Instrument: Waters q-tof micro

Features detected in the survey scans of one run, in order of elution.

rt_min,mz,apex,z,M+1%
5.28,731.573,2.3e3,-,-
5.28,842.581,2.0e3,-,-
5.28,808.596,1.6e3,-,-
5.28,827.577,8.9e3,-,-
5.28,846.667,4.1e3,-,-
5.28,840.565,3.3e3,1,56
5.28,811.092,1.8e3,-,-
5.28,791.553,2.6e3,-,-
5.28,679.547,1.8e3,-,-
5.29,782.577,2.5e3,-,-
5.29,793.644,1.6e3,-,-
5.29,605.549,1.4e3,-,-
5.29,799.588,7.4e3,-,-
5.29,916.685,1.7e3,-,-
5.29,611.538,1.6e3,-,-
5.29,785.651,5.6e3,1,59
5.29,834.536,2.2e3,1,73
5.29,788.473,1.9e3,-,-
5.30,823.631,8.2e3,-,-
5.30,788.523,3.9e3,1,52
5.30,853.669,2.0e3,-,-
5.31,732.574,7.7e3,-,-
5.31,804.589,5.1e3,1,41
5.31,786.672,2.0e3,-,-
5.31,637.556,1.7e3,-,-
5.31,554.551,5.4e3,1,30
5.31,801.562,2.9e3,-,-
5.31,1178.382,1.7e3,-,-
5.31,807.592,1.4e3,-,-
5.31,732.546,3.7e3,1,63
5.31,852.565,2.7e3,-,-
5.31,637.546,1.5e3,-,-
5.32,763.045,9.6e3,1,7
5.32,611.545,3.0e3,1,20
5.32,853.581,2.4e3,-,-
5.32,820.647,1.8e3,1,52
5.32,184.074,1.0e4,1,7
5.32,766.603,1.0e4,-,-
5.32,800.560,7.1e3,-,-
5.32,636.555,4.1e3,-,-
5.32,1178.890,2.7e3,2,90
5.32,337.274,2.0e3,-,-
5.32,794.619,1.5e3,-,-
5.33,636.559,4.7e3,-,-
5.33,781.581,1.8e3,-,-
5.33,795.080,1.5e3,-,-
5.33,802.558,1.4e3,-,-
5.33,679.426,2.3e3,1,48
5.33,601.518,1.4e3,-,-
5.33,787.651,2.3e3,-,-
5.34,766.576,4.4e3,-,-
5.34,790.470,1.4e3,-,-
5.34,790.081,1.4e3,-,-
5.34,789.140,1.1e4,-,-
5.34,629.549,7.8e3,1,41
5.34,1191.394,3.2e3,2,179
5.34,789.442,2.4e3,-,-
5.34,740.560,1.9e3,-,-
5.34,789.288,8.1e3,1,35
5.34,789.888,2.5e3,-,-
5.34,794.579,2.1e3,-,-
5.34,790.762,1.9e3,-,-
5.34,807.581,1.7e3,2,74
5.35,823.605,1.9e3,-,-
5.35,773.571,3.1e3,-,-
5.35,811.099,2.4e3,-,-
5.37,759.634,3.8e3,-,-
5.37,895.574,1.9e3,1,53
5.38,846.649,1.1e4,1,56
5.38,716.558,3.3e3,-,-
5.38,801.554,2.4e3,-,-
5.38,814.541,2.2e3,-,-
5.38,774.585,1.6e3,-,-
5.38,824.105,1.6e3,-,-
5.38,894.570,1.4e3,-,-
5.38,785.656,5.7e3,-,-
5.38,732.558,1.9e3,-,-
5.38,787.645,4.4e3,-,-
5.38,768.585,2.9e3,-,-
5.39,852.588,1.1e4,1,49
5.39,904.602,5.0e3,1,55
5.39,864.637,3.6e3,-,-
5.39,704.563,2.5e3,-,-
5.39,818.646,2.4e3,-,-
5.39,600.570,1.5e3,-,-
5.39,839.629,3.1e3,-,-
5.39,916.680,3.0e3,1,53
5.39,696.659,2.7e3,-,-
5.39,845.620,1.9e3,-,-
5.39,849.628,3.1e3,-,-
5.39,737.627,2.1e3,-,-
5.39,731.575,1.9e3,-,-
5.39,838.549,1.7e3,-,-
5.39,930.618,1.5e3,-,-
5.39,860.609,1.4e3,-,-
5.40,848.603,2.2e3,-,-
5.40,875.671,1.6e3,1,50
5.40,888.611,1.5e3,-,-
5.40,1154.080,1.2e4,1,87
5.40,624.604,5.1e3,1,35
5.40,757.591,4.2e3,-,-
5.40,758.578,3.9e3,-,-
5.40,872.682,2.5e3,1,51
5.40,696.649,2.2e3,-,-
5.40,794.598,1.8e3,-,-
5.40,604.507,1.1e4,1,37
5.40,768.541,2.1e3,-,-
5.41,783.605,5.2e3,-,-
5.41,844.604,4.8e3,-,-
5.41,874.664,3.3e3,-,-
5.41,708.509,1.9e3,1,52
5.41,807.623,1.6e3,-,-
5.41,338.339,1.6e3,-,-
5.41,657.486,3.8e3,-,-
5.41,551.376,3.5e3,2,56
5.41,806.606,3.2e3,1,50
5.41,619.527,2.4e3,1,51
5.41,615.496,1.4e3,-,-
5.42,863.635,6.8e3,-,-
5.42,852.648,4.5e3,1,56
5.42,149.024,2.5e3,-,-
5.42,683.502,2.4e3,-,-
5.42,626.587,2.2e3,-,-
5.42,338.343,2.0e3,-,-
5.42,804.641,1.8e3,-,-
5.42,363.286,1.4e3,-,-
5.42,636.557,6.8e3,1,49
5.42,641.512,5.1e3,1,46
5.42,574.556,3.9e3,1,44
5.42,666.584,2.0e3,-,-
5.42,592.563,1.8e3,1,38
5.42,186.222,1.3e3,-,-
5.42,794.572,8.1e3,-,-
5.42,850.669,4.3e3,1,65
5.42,667.529,3.3e3,1,37
5.42,806.596,3.2e3,-,-
5.42,802.565,3.0e3,1,47
5.42,888.639,2.6e3,1,65
5.42,845.591,2.4e3,-,-
5.42,767.578,1.5e3,-,-
5.42,812.540,1.4e3,-,-
5.42,363.290,1.4e3,-,-
5.43,776.549,5.5e3,-,-
5.43,614.550,2.1e3,1,61
5.43,632.571,2.1e3,-,-
5.43,816.562,1.4e3,-,-
5.43,662.574,6.1e3,1,49
5.43,824.602,3.9e3,-,-
5.43,870.631,2.8e3,-,-
5.43,792.583,2.6e3,-,-
5.43,645.551,2.0e3,-,-
5.43,777.559,4.5e3,-,-
5.43,795.570,3.4e3,-,-
5.43,627.536,2.8e3,1,46
5.43,818.566,2.6e3,1,32
5.43,514.330,1.7e3,-,-
5.43,846.652,1.7e3,-,-
5.43,644.597,1.5e3,-,-
5.44,766.574,3.6e3,-,-
5.44,613.558,2.5e3,-,-
5.44,364.261,1.8e3,-,-
5.44,838.563,1.7e3,-,-
5.44,786.636,1.1e4,1,42
5.44,631.568,3.4e3,-,-
5.44,765.529,3.3e3,-,-
5.44,843.661,3.0e3,1,29
5.44,765.628,1.4e3,-,-
5.45,734.594,3.6e3,-,-
5.45,758.511,7.6e3,1,41
5.45,805.642,1.7e3,-,-
5.45,764.518,4.4e3,-,-
5.45,739.534,1.7e3,2,68
5.45,827.644,1.5e3,-,-
5.46,720.988,4.6e3,-,-
5.46,779.615,2.0e3,-,-
5.46,90.193,2.0e3,-,-
5.47,818.645,2.5e3,-,-
5.47,745.545,2.1e3,-,-
5.47,84.959,1.8e3,-,-
5.47,782.667,1.7e3,-,-
5.47,90.186,1.6e3,-,-
5.47,785.520,1.6e3,-,-
5.47,90.385,1.6e3,-,-
5.47,89.936,1.6e3,-,-
5.47,89.988,1.5e3,-,-
5.47,90.177,1.5e3,-,-
5.47,90.358,1.4e3,-,-
5.47,90.205,1.5e3,-,-
5.47,90.171,1.5e3,-,-
5.47,90.379,1.4e3,-,-
5.48,869.680,1.8e3,-,-
5.48,752.532,1.5e3,2,86
5.48,90.132,1.4e3,-,-
5.48,752.551,1.5e3,-,-
5.48,764.601,1.4e3,-,-
5.49,868.672,6.1e3,-,-
5.49,784.523,5.7e3,1,56
5.49,531.479,1.7e3,1,44
5.49,419.352,1.1e4,1,27
5.49,716.560,5.5e3,1,44
